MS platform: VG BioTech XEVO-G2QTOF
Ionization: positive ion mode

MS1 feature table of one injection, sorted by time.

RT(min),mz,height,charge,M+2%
1.13,300.053,1.2e2,-,-
1.13,226.068,1.2e2,-,-
1.14,128.951,3.0e2,-,-
1.14,202.146,1.2e2,-,-
1.14,113.965,2.2e2,-,-
1.14,382.086,2.1e2,-,-
1.14,381.090,3.9e2,-,-
1.14,305.022,1.4e2,-,-
1.15,367.103,1.8e2,-,-
1.15,381.208,2.0e2,-,-
1.15,199.067,1.3e2,-,-
1.16,171.025,2.4e2,-,-
1.16,145.046,1.8e2,-,-
1.16,333.060,1.5e2,-,-
1.16,210.934,1.4e2,-,-
1.16,381.075,6.7e2,-,-
1.16,84.046,1.7e2,-,-
1.16,382.056,1.7e2,-,-
1.16,162.078,1.5e2,-,-
1.17,174.050,2.5e2,-,-
1.17,111.082,1.9e2,-,-
1.17,174.038,1.3e2,-,-
1.17,495.018,1.3e2,-,-
1.18,244.080,2.2e2,-,-
1.18,113.960,2.2e2,-,-
1.18,182.981,1.3e2,-,-
1.18,162.073,1.6e2,-,-
1.18,131.070,1.2e2,-,-
1.18,158.960,6.3e2,-,-
1.18,344.091,4.6e2,-,-
1.18,256.086,2.0e2,-,-
1.18,263.048,1.7e2,-,-
1.18,186.036,1.3e2,-,-
1.19,174.076,2.2e2,-,-
1.19,264.112,1.4e2,-,-
1.21,130.966,5.1e2,-,-
1.21,124.039,4.5e2,-,-
1.21,202.950,3.0e2,-,-
1.21,72.081,2.7e2,-,-
1.21,278.008,1.9e2,-,-
1.21,110.008,1.4e2,-,-
1.22,152.057,6.9e2,-,-
1.22,275.997,2.2e2,-,-
1.22,186.957,1.6e2,-,-
1.22,116.072,1.9e2,-,-
1.22,193.922,1.6e2,-,-
1.23,206.098,1.5e2,-,-
1.24,215.139,7.1e2,-,-
1.24,130.085,2.0e2,-,-
1.24,101.024,1.6e2,-,-
1.24,396.035,1.4e2,-,-
1.24,153.129,1.2e2,-,-
1.24,146.091,3.3e2,-,-
1.24,277.035,1.9e2,-,-
1.24,238.097,1.2e2,-,-
1.25,277.029,2.4e2,-,-
1.25,130.049,1.8e2,-,-
1.25,111.042,1.2e2,-,-
1.25,142.086,2.6e2,-,-
1.25,259.958,1.6e2,-,-
1.26,115.040,2.5e2,-,-
1.26,238.089,2.2e2,-,-
1.26,223.064,1.8e2,-,-
1.27,137.082,1.3e2,-,-
1.27,160.062,5.2e2,-,-
1.27,157.014,4.4e2,-,-
1.27,172.063,1.7e2,-,-
1.27,152.071,1.4e2,-,-
1.28,645.156,3.3e2,-,-
1.28,153.076,2.6e2,-,-
1.28,101.060,2.4e2,-,-
1.28,381.068,2.0e2,-,-
1.28,353.050,1.7e2,-,-
1.28,204.086,1.4e2,-,-
1.28,118.942,1.3e2,-,-
1.28,337.091,8.1e2,-,-
1.28,160.060,5.5e2,-,-
1.28,645.168,5.1e2,1,-
1.28,352.044,2.9e2,-,-
1.28,133.049,1.6e2,-,-
1.29,70.065,7.9e2,-,-
1.29,166.086,6.4e2,-,-
1.29,157.011,2.8e2,-,-
1.29,660.126,2.5e2,-,-
1.29,128.953,2.4e2,-,-
1.29,174.047,1.7e2,-,-
1.29,85.028,1.6e2,-,-
1.29,308.098,1.2e2,-,-
1.29,367.194,1.2e2,-,-
1.30,351.069,2.2e2,-,-
1.30,163.060,1.3e2,-,-
1.31,117.054,1.9e2,-,-
1.31,315.006,1.6e2,-,-
1.31,145.052,1.6e2,-,-
1.31,540.201,1.3e2,-,-
1.32,442.156,4.2e2,-,-
1.32,344.130,2.0e2,-,-
1.32,333.019,1.6e2,-,-
1.33,523.176,7.1e2,-,-
1.33,300.048,5.5e2,-,-
1.33,241.072,3.5e2,-,-
1.34,82.029,7.4e2,-,-
1.34,343.115,5.2e2,-,-
1.34,241.079,2.2e2,-,-
1.34,175.035,1.7e2,-,-
1.34,169.036,1.5e2,-,-
1.34,143.036,1.4e2,-,-
1.37,100.040,4.4e2,-,-
1.37,226.075,2.4e2,-,-
1.37,345.130,2.2e2,-,-
1.37,162.111,1.7e2,-,-
1.37,230.159,1.2e2,-,-
1.37,333.055,1.2e2,-,-
1.38,344.091,3.0e2,-,-
1.38,172.978,1.5e2,-,-
1.38,350.023,1.3e2,-,-
1.38,172.982,1.9e2,-,-
1.38,163.125,1.7e2,-,-
1.38,138.053,1.6e2,-,-
1.38,241.157,1.5e2,-,-
1.38,111.007,1.2e2,-,-
1.39,174.076,1.3e2,-,-
1.39,465.196,1.2e2,-,-
1.39,172.095,1.5e2,-,-
1.40,198.150,3.0e2,-,-
1.40,381.074,2.6e2,-,-
1.40,307.076,2.0e2,-,-
1.40,291.956,1.7e2,-,-
1.41,176.127,2.0e2,-,-
1.41,175.038,1.3e2,-,-
1.41,181.052,1.3e2,-,-
1.41,465.207,3.4e2,-,-
1.41,163.121,2.4e2,-,-
1.41,352.139,1.3e2,-,-
1.42,102.055,2.5e2,-,-
1.42,174.047,2.3e2,-,-
1.42,382.020,1.5e2,-,-
1.42,352.132,1.3e2,-,-
1.42,139.000,1.2e2,-,-
1.43,137.056,4.1e2,-,-
1.43,154.086,3.7e2,-,-
1.43,233.982,3.6e2,-,-
1.43,145.047,3.0e2,-,-
1.43,130.123,2.6e2,-,-
1.43,347.139,2.0e2,-,-
1.43,127.035,1.9e2,-,-
1.43,130.047,1.9e2,-,-
1.43,263.017,1.2e2,-,-
1.44,337.089,6.2e2,-,-
1.44,162.074,4.8e2,-,-
1.44,138.057,1.7e2,-,-
1.44,382.173,4.2e2,-,-
1.44,317.019,2.4e2,-,-
1.45,344.096,2.6e2,-,-
1.45,282.116,2.0e2,-,-
1.45,198.147,1.8e2,-,-
1.46,137.060,6.9e2,-,-
1.46,382.168,5.5e2,-,-
1.46,137.045,2.1e2,-,-
1.46,211.066,2.0e2,-,-
1.46,305.061,1.4e2,-,-
1.46,352.044,2.7e2,-,-
1.46,277.078,1.4e2,-,-
1.47,291.952,2.4e2,-,-
1.47,154.090,1.8e2,-,-
1.48,129.018,4.0e2,-,-
1.48,282.120,2.5e2,-,-
1.48,174.111,2.1e2,-,-
1.48,159.965,1.7e2,-,-
1.48,322.147,1.5e2,-,-
1.51,241.155,5.5e2,-,-
1.51,344.089,2.9e2,-,-
1.51,148.058,1.4e2,-,-
1.51,115.040,1.4e2,-,-
1.51,111.008,1.2e2,-,-
1.51,158.153,1.6e2,-,-
1.51,110.008,1.5e2,-,-
1.52,146.080,4.2e2,-,-
1.52,147.028,1.7e2,-,-
1.52,381.071,1.6e2,-,-
1.52,139.002,2.9e2,-,-
1.52,189.092,2.7e2,-,-
1.52,233.983,2.5e2,-,-
1.52,206.104,1.7e2,-,-
1.52,247.102,1.2e2,-,-
1.53,174.053,2.1e2,-,-
1.53,186.951,1.4e2,-,-
1.53,170.081,1.4e2,-,-
1.53,160.107,7.3e2,-,-
1.53,288.138,1.7e2,-,-
1.53,184.060,1.6e2,-,-
1.53,332.137,1.4e2,-,-
1.53,428.045,1.3e2,-,-
1.54,198.150,1.5e2,-,-
1.54,292.024,1.2e2,-,-
1.54,144.136,1.2e2,-,-
1.54,129.021,2.4e2,-,-
1.54,346.112,1.2e2,-,-
1.55,84.046,4.0e2,-,-
1.55,154.046,2.0e2,-,-
